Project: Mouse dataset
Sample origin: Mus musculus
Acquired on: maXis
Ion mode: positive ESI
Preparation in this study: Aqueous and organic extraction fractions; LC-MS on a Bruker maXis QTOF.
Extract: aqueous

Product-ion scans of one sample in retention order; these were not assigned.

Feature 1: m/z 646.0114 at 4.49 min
644.0092/999 619.0706/108 629.5379/105 374.9337/104 525.9708/102 226.1585/96 523.6092/94 539.9053/94 592.3873/93 311.9712/90

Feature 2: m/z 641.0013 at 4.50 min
602.0188/999 561.9973/520 622.0423/483 603.0117/400 132.9561/358 582.0134/353 607.3708/316 353.2001/311 504.4514/311 537.9094/311

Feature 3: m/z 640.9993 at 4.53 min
602.0205/999 518.0052/386 599.9604/259 542.0120/219 540.0190/211 511.4573/198 439.4846/190 603.0289/190 556.0283/185 490.7910/174

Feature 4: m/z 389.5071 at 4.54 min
149.0239/999 279.9774/774 289.9837/743 355.9430/683 294.8716/593 307.9899/586 107.0909/579 318.9948/541 345.9922/511 374.9566/496

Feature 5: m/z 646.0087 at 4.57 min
644.0063/999 566.3481/133 472.9455/126 359.1642/123 371.9412/119 442.7276/119 276.8250/118 521.9568/116 336.9490/113 473.7985/113

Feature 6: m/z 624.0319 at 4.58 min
622.0280/999 540.0040/125 477.9887/57 558.0138/41 393.9698/33 475.9909/32

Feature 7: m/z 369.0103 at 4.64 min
288.9900/999 247.9303/749 291.9385/666 100.9640/634 229.9196/596 254.9250/596 289.9833/544 355.9487/480 289.9454/474 296.9291/474

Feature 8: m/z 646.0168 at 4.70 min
644.0094/999 583.3109/113 492.8258/108 383.1983/94 219.0176/90 508.7784/90 133.0800/89 522.5621/89 296.1272/87 623.0380/86

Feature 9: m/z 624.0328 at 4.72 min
622.0287/999 540.0051/120 477.9879/46 558.0154/41 393.9714/32

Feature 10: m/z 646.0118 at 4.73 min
644.0084/999 277.8957/147 553.9841/124 343.1550/114 395.9009/109 275.1159/107 595.1998/107 534.1631/105 323.2370/104 120.0794/102

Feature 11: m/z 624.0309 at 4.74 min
622.0283/999 540.0043/114 477.9895/52 558.0151/42 393.9688/33

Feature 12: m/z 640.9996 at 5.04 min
602.0210/999 540.0140/496 357.2133/312 490.0727/251 515.5387/251 237.1440/248 624.0219/245 409.9583/242 637.9941/242 522.4528/232

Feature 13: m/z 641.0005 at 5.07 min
602.0225/999 597.9608/287 270.9723/251 167.0862/248 622.0093/245 455.9926/242 318.0003/229 129.1174/222 354.1992/222 393.9432/209

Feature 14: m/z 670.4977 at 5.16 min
622.0289/999 623.0389/561 624.0370/194 173.1236/140 475.9847/128 485.6945/119 501.0466/113 480.8427/112 209.1613/109 643.6828/106

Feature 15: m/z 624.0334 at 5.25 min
622.0283/999 540.0051/118 477.9879/46 558.0161/39 475.9934/35 393.9705/31

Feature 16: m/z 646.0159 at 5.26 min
644.0106/999 129.1006/230 646.0154/180 528.4888/133 240.1540/126 130.0622/125 631.2918/125 141.1023/118 527.8987/116 386.8732/114

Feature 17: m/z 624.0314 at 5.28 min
622.0285/999 540.0058/122 477.9878/53 558.0168/43 393.9684/30

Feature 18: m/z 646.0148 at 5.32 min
644.0035/999 129.0989/143 600.2652/118 120.0800/111 608.8481/111 262.1477/110 373.4476/108 469.6580/108 155.0479/102 362.1693/102

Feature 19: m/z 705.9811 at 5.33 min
129.1016/999 260.1042/535 110.0707/527 120.0820/522 187.1438/481 136.0755/456 644.0082/323 373.1918/282 149.0767/278 159.0932/274

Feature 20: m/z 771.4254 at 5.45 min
260.1069/999 129.1019/916 201.1216/425 187.1450/407 215.1355/337 668.9058/297 669.4076/278 604.3903/266 354.1689/253 310.1394/252

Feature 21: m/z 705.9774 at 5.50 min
129.1009/999 260.1077/589 383.1516/347 136.0756/311 644.0070/308 186.1226/297 668.8994/288 195.1095/244 120.0798/235 159.0875/235

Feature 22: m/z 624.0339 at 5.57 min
622.0287/999 540.0057/118 477.9902/60 558.0167/49 393.9717/38 455.9844/33 475.9920/33 624.0321/31

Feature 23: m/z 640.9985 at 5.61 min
602.0278/999 603.0266/574 582.0273/513 491.9916/506 622.0215/500 114.0613/493 475.9547/486 580.5683/472 186.0895/466 441.8790/452

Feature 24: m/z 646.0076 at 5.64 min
644.0078/999 120.0818/593 159.0921/536 136.0735/332 130.0665/279 155.1174/257 129.1021/253 171.0725/249 187.0668/236 110.0690/230

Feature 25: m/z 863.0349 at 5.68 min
159.0923/999 129.1015/843 120.0789/666 136.0743/521 215.1407/474 130.0642/382 316.1275/356 249.1633/292 233.0951/250 173.1290/241

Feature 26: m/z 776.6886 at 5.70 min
159.0916/999 129.1009/988 136.0753/629 120.0793/581 130.0666/276 102.0560/275 216.0995/239 170.0607/235 226.0857/230 230.1139/228

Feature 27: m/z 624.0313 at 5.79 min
622.0293/999 540.0060/146 477.9894/59 558.0150/59 393.9703/38 475.9936/32 455.9874/31

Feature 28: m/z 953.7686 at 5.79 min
129.1013/999 824.4937/788 717.9332/739 288.1005/729 824.9968/573 717.4247/570 234.1227/527 718.4306/483 825.4852/421 174.0573/420

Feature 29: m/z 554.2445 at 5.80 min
554.2438/999 536.2342/385 387.9742/119 501.2253/115 398.4160/110 485.0023/108 538.2422/108 415.2343/105 508.7835/104 436.4655/98

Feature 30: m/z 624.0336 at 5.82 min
622.0289/999 540.0056/137 558.0161/47 477.9898/40
